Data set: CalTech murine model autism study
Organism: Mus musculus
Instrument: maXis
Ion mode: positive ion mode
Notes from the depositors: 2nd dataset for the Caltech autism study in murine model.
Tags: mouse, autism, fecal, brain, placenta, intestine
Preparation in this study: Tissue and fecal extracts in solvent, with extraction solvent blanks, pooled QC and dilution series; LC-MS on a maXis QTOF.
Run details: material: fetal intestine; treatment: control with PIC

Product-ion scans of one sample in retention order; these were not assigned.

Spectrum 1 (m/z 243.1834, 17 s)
m/z (Th): 103.1199 104.0866 104.1059 109.0378 109.0694 112.0495 113.0622 118.0642 118.0892 132.0735 173.0434 185.9609 196.8819 203.0520
norm. int.: 6 13 90 7 7 100 9 8 6 7 9 7 10 26

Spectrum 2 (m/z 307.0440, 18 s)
m/z (Th): 113.0552 129.1005 136.0720 154.0538 159.0280 165.0564 169.9807 174.0358 175.0042 182.0806 184.0705 193.9896 274.0877 307.0447
norm. int.: 2 3 4 2 3 3 3 6 11 8 6 2 3 100

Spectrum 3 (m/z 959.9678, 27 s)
m/z (Th): 137.0483 159.0361 166.0890 266.0090 270.1034 334.8969 340.0984 358.0427 428.9435 456.9516 603.7643 922.0031 957.9899 959.9633
norm. int.: 23 13 17 13 16 15 13 14 21 18 13 43 19 100

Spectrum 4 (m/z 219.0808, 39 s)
m/z (Th): 84.9614 88.0412 90.0527 99.0291 116.0540 116.0729 131.0035 152.0344 165.0249 176.9948 184.0939 195.0511 211.0157 219.0786
norm. int.: 10 8 9 11 19 8 8 11 10 10 17 8 8 100

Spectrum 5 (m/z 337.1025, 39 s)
m/z (Th): 84.0845 125.9969 197.1312 227.0996 228.9414 240.0229 251.0524 262.8638 282.9752 308.0387 308.9214 309.8715 335.1610 337.1061
norm. int.: 13 10 7 7 8 7 9 7 7 16 8 11 11 100

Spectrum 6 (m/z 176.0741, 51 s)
m/z (Th): 84.0463 87.0252 104.0731 114.9717 117.9428 130.0737 131.0027 133.0113 149.0140 150.0152 159.0452 161.0457 162.0078 176.0723
norm. int.: 12 11 10 8 19 7 9 7 22 13 7 8 8 100

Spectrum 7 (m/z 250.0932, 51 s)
m/z (Th): 104.0496 119.0006 120.0334 136.0587 149.0124 157.0091 166.0845 231.0408 233.0804 234.0763 248.0604 250.0957
norm. int.: 11 9 16 65 15 14 25 10 13 7 5 100

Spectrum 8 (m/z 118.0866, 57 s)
m/z (Th): 114.0200 118.0878
norm. int.: 11 100

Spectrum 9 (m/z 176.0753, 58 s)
m/z (Th): 84.9589 100.9801 105.0010 130.0705 130.9977 146.9968 158.9571 159.0337 165.0040 169.9528 176.0748
norm. int.: 7 10 11 9 10 4 9 11 7 7 100

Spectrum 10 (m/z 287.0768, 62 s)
m/z (Th): 97.0358 112.0343 112.0509 116.0373 127.0421 136.0617 154.0450 155.0561 164.9883 181.0543 188.0409 191.9734 265.0233 270.1829
norm. int.: 13 15 55 9 11 100 9 8 8 9 10 9 8 11

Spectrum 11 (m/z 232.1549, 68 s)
m/z (Th): 77.0375 85.0143 85.0291 103.0385 105.0309 133.9767 169.1038 169.1329 173.9794 176.9746 194.9420 203.9935 225.0433 232.1570
norm. int.: 10 8 11 8 8 6 7 8 9 6 10 8 6 100

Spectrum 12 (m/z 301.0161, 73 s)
m/z (Th): 136.0627 154.0813 185.0833 185.9851 186.0916 187.1045 204.0283 219.0459 221.0612 222.0548 223.0553 268.0986 299.0821 301.0174
norm. int.: 22 5 20 5 32 5 8 5 100 12 20 5 17 40

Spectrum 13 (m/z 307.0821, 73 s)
m/z (Th): 84.0425 136.0613 152.0575 153.0551 160.9287 186.8789 221.0549 223.0544 224.0608 236.9843 250.0907 259.0937 272.1444 305.2553
norm. int.: 13 69 100 11 10 12 10 10 17 15 18 11 11 17

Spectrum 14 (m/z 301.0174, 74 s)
m/z (Th): 136.0629 169.0668 185.0803 186.0917 205.0318 206.0311 221.0600 222.0595 223.0353 223.0594 248.9179 268.1089 299.0777 301.0201
norm. int.: 15 8 10 31 6 8 100 12 9 22 4 5 6 40

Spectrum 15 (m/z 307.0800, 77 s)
m/z (Th): 85.0145 97.0295 135.0289 136.0631 137.0634 150.9949 152.0587 153.0420 176.0858 186.0883 246.9773 278.1416 279.1131 304.9400
norm. int.: 12 12 25 100 13 17 68 12 16 11 14 20 13 11

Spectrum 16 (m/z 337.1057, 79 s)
m/z (Th): 112.0487 136.0630 154.9474 189.9530 205.1003 223.0570 223.1147 226.1552 234.9513 263.0881 296.1758 320.1939 328.9219 337.1063
norm. int.: 8 11 6 7 11 10 6 6 7 7 7 7 6 100

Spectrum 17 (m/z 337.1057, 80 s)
m/z (Th): 112.0529 136.0818 153.0226 171.1155 176.9380 215.9944 242.9477 261.0505 264.8949 288.9825 322.9844 326.1611 329.6621 337.1058
norm. int.: 9 10 11 9 8 11 7 8 9 11 8 11 7 100

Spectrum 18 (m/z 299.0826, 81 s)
m/z (Th): 97.0302 116.0597 119.0357 136.0631 137.0670 138.0697 158.0845 184.0940 204.9708 206.1096 224.9972 239.2405
norm. int.: 13 4 5 100 11 3 3 4 3 5 3 7

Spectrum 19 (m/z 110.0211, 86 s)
m/z (Th): 87.0052 87.1033 96.0100 98.0119 99.0163 105.0114
norm. int.: 100 17 76 21 41 10

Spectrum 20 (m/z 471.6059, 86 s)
m/z (Th): 97.0276 119.0322 136.0612 152.0581 152.9955 273.0113 348.0756 396.1008 404.0571 409.7147 426.1503 433.8991 437.1479 470.0836
norm. int.: 17 13 100 100 11 11 20 18 12 13 12 12 12 11

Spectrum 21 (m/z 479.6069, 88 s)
m/z (Th): 88.0377 129.0996 136.0628 147.1114 152.0214 152.0555 153.0420 153.0570 238.1009 309.0323 463.0994 471.1962 476.8418 477.2173
norm. int.: 7 7 20 7 9 100 10 11 9 9 18 8 7 7

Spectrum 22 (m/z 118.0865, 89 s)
m/z (Th): 116.9777 117.0579 118.0498 118.0658 118.0877 118.1228
norm. int.: 4 4 6 32 100 12

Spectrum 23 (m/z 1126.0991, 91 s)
m/z (Th): 146.0625 188.0722 189.0692 205.0968 206.1033 921.9320 922.0088 922.9941
norm. int.: 4 39 5 100 13 7 38 7

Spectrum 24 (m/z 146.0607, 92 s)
m/z (Th): 104.0079 104.0518 115.0309 117.0598 119.0044 119.0693 122.0221 124.0147 143.0228 146.0599
norm. int.: 7 11 10 16 8 9 6 12 9 100

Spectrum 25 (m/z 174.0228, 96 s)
m/z (Th): 84.9566 87.9997 108.9860 128.0152 129.0170 129.1060 132.0110 133.9241 134.0080 138.1024 149.9418 150.0127 154.9692 174.0219
norm. int.: 19 9 11 34 15 10 35 6 8 9 12 9 6 100

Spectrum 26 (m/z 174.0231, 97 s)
m/z (Th): 86.0073 105.0010 120.8773 128.0162 131.9326 132.0054 132.8921 132.9525 135.0038 137.0641 146.9926 150.0120 160.0289 174.0218
norm. int.: 12 5 9 22 5 11 10 5 5 7 6 15 7 100

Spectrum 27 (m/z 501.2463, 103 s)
m/z (Th): 129.1020 155.0822 201.0864 217.0834 244.1352 245.0792 284.1320 374.1282 415.2738 426.9562 429.7573 486.7266 495.2465 501.2401
norm. int.: 48 25 44 77 34 100 26 28 24 25 24 26 56 90

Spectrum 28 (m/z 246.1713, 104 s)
m/z (Th): 81.0689 85.0296 114.9748 128.9988 129.1013 133.0801 144.1071 184.0761 187.1003 202.0918 202.9647 227.1438 230.0884 246.1734
norm. int.: 7 59 5 5 12 8 5 6 13 7 4 5 6 100

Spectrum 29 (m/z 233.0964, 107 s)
m/z (Th): 113.0464 116.9678 130.0698 131.0856 158.0657 158.9715 163.0006 173.0774 208.0100 216.0659 217.0762 233.0977
norm. int.: 14 6 38 7 8 8 7 8 7 15 6 100

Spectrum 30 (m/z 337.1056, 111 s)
m/z (Th): 84.0738 129.1031 141.1051 146.0824 159.0791 187.1084 202.1117 219.0640 269.1343 281.2750 305.0107 317.7184 335.0710 337.1064
norm. int.: 11 16 15 15 11 11 14 13 17 12 15 15 14 100

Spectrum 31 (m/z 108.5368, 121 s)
m/z (Th): 78.0012 86.0040 87.0058 90.0102 95.0088 96.0085 104.0166 106.9652
norm. int.: 20 9 100 23 22 44 23 18

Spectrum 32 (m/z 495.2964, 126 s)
m/z (Th): 86.0982 120.0838 129.1020 147.0773 193.1047 219.0155 229.1241 396.2326 408.4119 454.9557 466.2550 492.8897 493.1596 495.3010
norm. int.: 12 11 11 8 8 8 12 9 9 12 9 11 8 100

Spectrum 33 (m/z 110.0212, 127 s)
m/z (Th): 78.0000 87.0054 96.0062 98.0473 99.0127 107.0153
norm. int.: 29 100 23 13 40 24

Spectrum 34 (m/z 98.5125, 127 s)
m/z (Th): 87.0064 95.0143 96.0077
norm. int.: 100 38 25

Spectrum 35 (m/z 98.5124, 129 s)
m/z (Th): 87.0053 90.9475 96.0112
norm. int.: 100 43 53

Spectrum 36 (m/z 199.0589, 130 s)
m/z (Th): 97.8555 124.9958 128.9825 148.9924 158.0058 159.9597 166.9394 169.9930 174.9740 174.9839 176.9709 199.0582
norm. int.: 12 15 11 9 13 16 13 14 8 11 25 100

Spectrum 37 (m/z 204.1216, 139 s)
m/z (Th): 86.0982 113.0160 127.0767 132.1053 141.9801 157.9846 158.1182 176.0596 182.0453 185.9855 193.0085 200.9750
norm. int.: 9 10 16 5 11 8 100 11 9 6 12 6

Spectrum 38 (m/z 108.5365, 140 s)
m/z (Th): 87.0082 96.0062 97.5138 98.5120 99.9459 105.5192 106.5260
norm. int.: 11 12 10 100 7 10 7

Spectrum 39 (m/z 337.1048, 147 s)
m/z (Th): 86.0988 100.0263 171.1491 187.1066 238.0740 252.0496 263.0114 271.8456 273.1579 298.1518 303.0425 326.9486 335.1648 337.1043
norm. int.: 12 13 9 9 11 9 10 10 10 11 9 10 10 100

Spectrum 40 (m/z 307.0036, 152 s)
m/z (Th): 115.0763 116.0253 132.1037 149.1330 183.1161 225.0025 228.0621 272.1724 279.0938 282.0977 285.0356 305.1600 305.2460 307.0001
norm. int.: 5 5 6 6 5 6 6 8 9 5 6 10 7 100

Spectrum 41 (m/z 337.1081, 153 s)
m/z (Th): 141.0298 151.0961 166.0206 187.0246 206.0200 281.0835 290.0952 290.1986 293.1154 312.0312 313.0515 319.0536 327.2210 337.1080
norm. int.: 10 7 10 8 9 8 10 11 10 9 11 7 13 100

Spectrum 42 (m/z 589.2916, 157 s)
m/z (Th): 86.0955 129.1011 185.1288 207.1124 213.0934 226.1268 284.1326 288.1364 346.2329 468.1972 563.6644 586.2804 586.3090 589.2908
norm. int.: 15 24 8 16 12 13 8 13 8 8 9 9 8 100

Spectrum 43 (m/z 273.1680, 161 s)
m/z (Th): 85.0317 116.0704 117.9593 130.0488 130.8900 135.0813 158.9522 168.9973 174.0935 230.9884 239.0528 249.0558 271.1979 273.1679
norm. int.: 14 12 13 13 10 10 15 16 12 11 12 11 13 100

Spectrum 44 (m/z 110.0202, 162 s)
m/z (Th): 77.0022 77.9994 87.0040 90.8971 96.0091 99.0115 103.9926
norm. int.: 32 26 36 24 100 29 22

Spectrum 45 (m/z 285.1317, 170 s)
m/z (Th): 91.0364 119.0486 148.9928 151.0434 153.1307 167.0266 177.0424 185.0181 191.9989 210.9658 211.9978 254.0844 264.9828 278.9979
norm. int.: 83 100 74 71 94 86 86 86 63 74 83 60 57 77

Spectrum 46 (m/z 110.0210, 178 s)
m/z (Th): 87.0058 96.0096 99.0130 104.0873 108.0178
norm. int.: 48 79 100 22 21

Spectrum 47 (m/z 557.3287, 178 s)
m/z (Th): 87.1027 145.0561 155.0825 291.7188 408.6798 417.3277 479.3464 511.2672 515.9067 539.3080 542.6012 552.7810 552.9309 557.3251
norm. int.: 17 19 25 18 16 19 19 17 25 17 21 17 22 100

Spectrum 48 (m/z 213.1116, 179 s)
m/z (Th): 84.9601 142.9825 143.9929 149.9394 159.9992 162.0050 177.0623 185.0222 194.0300 213.1114
norm. int.: 9 10 4 17 8 8 9 8 8 100

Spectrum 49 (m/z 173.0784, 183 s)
m/z (Th): 88.0126 114.9962 116.0463 119.0015 131.9316 132.0049 145.0736 150.0145 152.9857 153.0467 160.9479 168.0341 169.0373 173.0796
norm. int.: 14 11 18 15 12 19 16 100 12 15 12 15 19 58

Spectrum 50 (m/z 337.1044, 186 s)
m/z (Th): 182.9707 199.9868 211.9463 229.9911 231.1830 248.0223 255.0723 301.8061 303.2459 313.2019 315.9988 329.8118 335.2304 337.1093
norm. int.: 11 14 13 14 11 15 14 16 20 15 11 14 12 100

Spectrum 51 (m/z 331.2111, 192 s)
m/z (Th): 105.0317 135.0061 154.0988 188.9890 194.1223 218.9393 253.0831 254.1130 267.0584 285.0825 309.6728 329.1219 329.2015 331.2126
norm. int.: 13 11 18 15 13 16 16 13 15 16 12 19 28 100

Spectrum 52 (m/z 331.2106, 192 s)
m/z (Th): 109.0980 110.1048 127.1132 149.0609 199.1099 233.0635 254.0488 261.1911 264.1362 279.0054 305.1579 329.1269 329.2072 331.2134
norm. int.: 17 9 14 16 11 9 9 9 11 16 13 14 9 100

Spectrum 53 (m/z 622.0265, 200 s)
m/z (Th): 87.9038 129.1007 245.9349 287.9430 310.1583 311.0795 413.9709 415.9740 477.9880 497.2467 540.0148 617.4615 620.2782 622.0317
norm. int.: 4 4 6 4 4 15 5 6 6 4 4 5 4 100

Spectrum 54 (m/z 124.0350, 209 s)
m/z (Th): 90.9467 96.0445 100.9422 113.9650
norm. int.: 84 100 77 65

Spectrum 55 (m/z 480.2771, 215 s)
m/z (Th): 126.0224 131.0835 173.1285 175.1127 213.1647 225.1037 299.1409 300.1461 316.1408 337.2517 397.1645 462.2632 463.2722 480.2751
norm. int.: 57 9 12 12 19 9 24 14 9 28 9 23 16 100

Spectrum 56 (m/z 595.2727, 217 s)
m/z (Th): 500.2108 518.2195 519.2346 536.2348 537.2413 554.2474 555.2496 556.2506 572.2602 573.2644
norm. int.: 3 9 4 27 5 100 26 6 31 5

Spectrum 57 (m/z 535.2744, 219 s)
m/z (Th): 126.0227 148.0041 337.2520 462.2699 480.2787 481.2783 484.2533 498.2908 499.2519 502.2615 503.2633 508.2589 518.2212 520.2739
norm. int.: 47 100 19 38 94 26 21 37 27 43 19 20 42 22

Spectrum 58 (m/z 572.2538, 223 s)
m/z (Th): 87.1001 199.9915 299.1465 412.1406 488.2302 520.2505 524.2293 534.2232 535.1992 552.2275 553.2346 555.2383 570.1570 570.2419
norm. int.: 9 9 6 8 11 6 7 10 5 20 12 6 5 100

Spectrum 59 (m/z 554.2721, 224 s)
m/z (Th): 148.0050 401.2698 478.2604 480.2646 496.2678 500.2430 501.2513 518.2543 519.2612 534.2158 536.2635 537.2646 552.2338 554.2757
norm. int.: 21 5 11 7 5 29 8 24 9 7 21 8 48 100

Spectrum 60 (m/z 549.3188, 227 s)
m/z (Th): 173.1365 197.1271 301.2498 478.2587 479.2682 496.2768 497.2487 500.2397 514.2858 515.2877 518.2318 526.5073 526.7542 532.2942
norm. int.: 13 11 12 100 21 24 32 18 42 21 18 27 13 51

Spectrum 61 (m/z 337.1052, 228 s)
m/z (Th): 101.0450 162.9914 176.9378 188.0596 221.0369 223.8167 224.9761 239.9619 282.0696 303.8759 313.9018 318.1488 335.1042 337.1055
norm. int.: 8 8 9 8 11 10 14 10 9 10 10 12 12 100

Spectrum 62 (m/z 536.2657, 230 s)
m/z (Th): 126.0243 147.9797 148.0047 150.0019 393.2433 410.2708 411.2505 412.2547 429.2665 498.2750 518.2562 519.2540 520.2665 536.2631
norm. int.: 2 3 45 5 12 2 22 4 2 4 63 14 4 100

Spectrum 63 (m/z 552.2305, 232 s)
m/z (Th): 133.9695 148.0081 323.7451 368.1473 411.1081 427.2448 516.2039 518.2244 526.2601 526.9982 534.2128 534.2910 536.2590 552.2315
norm. int.: 2 3 2 3 3 3 3 3 3 3 10 3 4 100

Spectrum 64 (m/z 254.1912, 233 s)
m/z (Th): 97.1011 135.0890 192.0765 193.0912 209.0066 209.1196 210.1263 224.1496 225.1277 225.1532 236.8412 237.1588 241.7461 254.1932
norm. int.: 4 3 3 3 3 5 9 14 6 7 2 3 5 100

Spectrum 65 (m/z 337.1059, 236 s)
m/z (Th): 131.0016 157.0061 163.0035 193.0115 239.0471 240.0206 243.0277 255.0976 278.9702 288.1829 300.7990 307.1592 330.9417 337.1081
norm. int.: 9 11 12 14 10 10 18 11 14 11 9 11 10 100

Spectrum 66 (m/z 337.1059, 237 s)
m/z (Th): 124.0831 173.0791 177.9540 191.9697 194.9864 211.0058 240.9860 275.9539 280.0687 299.1632 303.9654 330.0963 334.0853 337.1016
norm. int.: 16 8 13 11 11 13 9 7 10 8 11 9 12 100

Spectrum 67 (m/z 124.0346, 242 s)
m/z (Th): 81.0516 100.9445 113.9669 119.1345 124.0370
norm. int.: 15 27 28 45 100

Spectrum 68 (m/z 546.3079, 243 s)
m/z (Th): 156.0311 209.1313 227.1850 320.2267 337.2532 492.2785 493.2834 494.2866 510.2831 511.3004 526.5046 526.9824 528.3071 546.3064
norm. int.: 16 17 15 11 41 100 39 22 37 13 13 23 30 42

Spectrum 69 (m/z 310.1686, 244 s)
m/z (Th): 130.9815 138.0249 151.0730 176.9578 198.0452 199.0403 211.1148 211.9965 237.0771 249.0295 249.0511 269.1096 287.0676 310.1665
norm. int.: 12 100 14 10 72 15 12 10 12 11 12 10 11 61

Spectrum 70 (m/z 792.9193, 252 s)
m/z (Th): 337.2551 462.2690 463.2756 480.2797 498.2950 500.2173 501.2139 502.2596 516.2986 518.2289 536.2422 538.2835 554.2497 560.2645
norm. int.: 25 100 33 33 53 45 14 16 54 25 20 24 22 16

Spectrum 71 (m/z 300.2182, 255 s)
m/z (Th): 117.0777 128.0710 129.0742 142.0885 188.0918 199.9772 252.1030 255.2176 260.0379 267.3086 269.1255 278.1279 283.1838 300.2220
norm. int.: 11 52 36 30 56 10 11 10 13 10 16 25 13 100

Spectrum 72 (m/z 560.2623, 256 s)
m/z (Th): 197.1026 206.0210 353.2018 504.2557 506.2259 512.2383 522.2283 524.2333 525.2433 527.5393 554.2482 557.2565 558.2490 560.2633
norm. int.: 8 10 10 8 11 9 10 18 8 8 8 19 17 100

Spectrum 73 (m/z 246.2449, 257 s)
m/z (Th): 115.0355 149.0119 169.0196 175.9761 181.9787 183.0226 186.0599 197.0189 199.9917 209.0225 225.1839 231.9790 243.0012 246.2451
norm. int.: 9 10 9 15 5 7 7 7 6 10 10 8 16 100

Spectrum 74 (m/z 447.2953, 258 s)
m/z (Th): 165.0080 197.1280 209.0300 227.1227 227.1492 249.0195 269.1256 307.0472 339.2390 378.1415 393.0887 400.1074 431.2740 447.2905
norm. int.: 5 7 7 6 7 5 6 8 6 9 6 7 10 100

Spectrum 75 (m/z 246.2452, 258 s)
m/z (Th): 88.0760 97.9880 108.0578 122.0302 142.1258 169.1042 177.0130 190.9609 198.9286 203.0038 223.0158 228.2335 238.9634 241.0210
norm. int.: 100 45 60 70 64 47 49 45 40 49 51 100 43 23

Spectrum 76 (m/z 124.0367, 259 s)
m/z (Th): 81.0532 113.9637 122.0298 124.0364
norm. int.: 70 40 83 100

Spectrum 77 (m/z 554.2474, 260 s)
m/z (Th): 107.0805 159.1201 270.1153 299.0481 310.2308 429.8682 433.1420 448.1434 475.3611 498.2961 537.2498 551.3182 552.3329 554.2471
norm. int.: 21 19 15 17 14 15 14 15 21 16 29 15 55 100

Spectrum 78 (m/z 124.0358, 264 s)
m/z (Th): 113.9638 124.0379
norm. int.: 100 86

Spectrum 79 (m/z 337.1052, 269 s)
m/z (Th): 133.1021 168.9840 187.1452 198.0941 204.9246 240.9848 253.1584 279.0072 294.0169 294.9723 304.8271 312.2158 335.2154 337.1039
norm. int.: 9 10 8 10 8 9 9 12 10 9 12 8 13 100

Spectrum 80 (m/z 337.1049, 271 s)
m/z (Th): 102.0261 169.0196 220.1000 227.0134 245.9724 246.0239 277.9807 311.1024 311.9865 313.0960 327.0625 331.1942 335.1861 337.1093
norm. int.: 13 13 18 16 17 20 11 11 14 12 16 13 17 100

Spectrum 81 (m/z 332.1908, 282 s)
m/z (Th): 107.0862 131.9981 135.0732 149.0590 151.0588 154.1239 202.0828 212.1075 230.1151 258.1302 265.1217 279.0100 319.1757 332.1898
norm. int.: 7 7 12 19 8 9 7 7 7 7 9 8 9 100

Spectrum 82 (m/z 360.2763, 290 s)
m/z (Th): 85.0305 98.9856 139.1145 149.0172 171.1442 181.1607 227.0161 239.1571 272.1371 288.1369 335.0151 355.0006 356.0789 360.2779
norm. int.: 9 10 9 8 8 8 10 10 9 13 9 10 13 100

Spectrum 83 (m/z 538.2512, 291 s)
m/z (Th): 359.2038 425.0727 440.0614 482.1039 482.7146 487.4227 498.4845 502.2230 504.2679 520.2408 521.2410 522.2570 531.8702 538.2520
norm. int.: 5 5 5 5 8 8 6 8 11 19 5 9 7 100

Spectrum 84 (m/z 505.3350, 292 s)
m/z (Th): 160.0513 161.1347 185.0756 255.8569 292.9249 401.9354 430.7393 431.8248 455.3725 464.0369 466.2849 467.2765 490.8178 505.3367
norm. int.: 6 8 6 8 7 8 6 6 7 6 17 7 7 100

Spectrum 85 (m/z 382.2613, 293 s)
m/z (Th): 85.0288 134.9587 159.0826 202.9486 232.1201 244.9910 262.9720 292.9600 313.2124 329.1262 333.1346 369.1095 378.9366 382.2591
norm. int.: 9 7 4 4 28 5 4 5 4 4 5 4 4 100

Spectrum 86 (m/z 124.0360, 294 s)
m/z (Th): 79.8866 84.9496 97.9893 100.0301 124.0386
norm. int.: 38 45 64 79 100

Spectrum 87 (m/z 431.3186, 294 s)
m/z (Th): 144.9587 147.1188 172.0741 191.0972 237.1152 241.1115 293.1719 370.9049 384.0748 401.3071 407.0587 411.2437 413.3035 431.3176
norm. int.: 32 27 32 31 100 31 61 29 28 29 41 47 48 43

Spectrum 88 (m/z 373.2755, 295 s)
m/z (Th): 159.1198 173.1243 213.1650 223.1400 257.1099 269.9641 298.1523 330.9743 335.1323 338.6990 354.1100 355.2672 356.2637 373.2791
norm. int.: 16 20 13 12 11 15 15 12 20 14 13 100 19 67

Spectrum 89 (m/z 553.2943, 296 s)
m/z (Th): 85.0271 117.0694 119.0839 130.0836 131.0872 144.1036 201.1658 331.1929 363.3038 381.3196 484.3270 502.3402 538.3638 553.2962
norm. int.: 11 4 4 8 4 8 6 6 10 6 4 9 5 100

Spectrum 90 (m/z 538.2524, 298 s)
m/z (Th): 201.0006 205.0016 457.1913 498.4935 502.2223 507.4999 509.9976 519.1359 520.2391 521.2490 522.2342 523.2629 535.2376 538.2521
norm. int.: 4 4 4 7 13 5 4 4 20 8 4 4 6 100

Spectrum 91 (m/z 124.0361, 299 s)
m/z (Th): 80.0498 105.9492 105.9897 109.0111 113.0375
norm. int.: 100 33 27 35 83
